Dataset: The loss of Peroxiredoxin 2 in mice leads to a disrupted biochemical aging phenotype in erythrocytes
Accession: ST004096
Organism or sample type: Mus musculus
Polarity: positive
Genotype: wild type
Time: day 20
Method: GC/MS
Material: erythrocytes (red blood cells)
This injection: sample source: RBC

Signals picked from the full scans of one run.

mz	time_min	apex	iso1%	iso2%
71.2	4.73	1.3e6	-	-
130.1	4.73	1.2e6	-	-
76.0	4.73	1.1e6	-	-
170.1	4.73	9.8e5	11	7
59.1	4.73	7.9e5	-	-
197.1	4.73	7.6e5	-	-
55.1	4.73	5.9e5	-	-
143.0	4.73	3.9e5	-	-
54.1	4.73	3.9e5	-	-
63.0	4.73	3.8e5	-	-
100.1	4.73	3.2e5	9	-
99.1	4.73	3.2e5	-	-
83.3	4.73	3.0e5	-	-
149.1	4.73	2.9e5	10	-
115.4	4.75	1.0e6	-	-
116.1	4.75	6.4e6	11	4
147.1	4.75	1.6e6	15	-
190.0	4.75	3.8e5	-	-
170.2	4.78	4.7e5	20	12
75.0	4.85	1.5e6	-	-
55.1	4.85	9.6e5	-	-
82.1	4.85	9.3e5	-	-
67.1	4.85	9.1e5	11	-
81.1	4.85	7.0e5	-	-
59.1	4.85	4.6e5	-	-
83.1	4.85	4.2e5	-	-
143.1	4.88	2.2e6	12	6
72.2	4.88	6.4e5	-	-
74.1	4.88	4.1e5	-	-
188.2	4.88	2.8e5	23	-
70.0	4.89	3.5e5	-	-
73.0	4.92	4.2e6	-	-
102.1	4.92	3.0e6	13	6
147.1	4.92	1.6e6	19	11
73.0	5.01	2.9e6	-	-
130.1	5.01	7.5e5	-	-
188.1	5.01	4.9e5	-	-
174.2	5.01	3.1e5	-	-
158.2	5.08	3.3e5	18	10
147.1	5.10	1.1e6	-	-
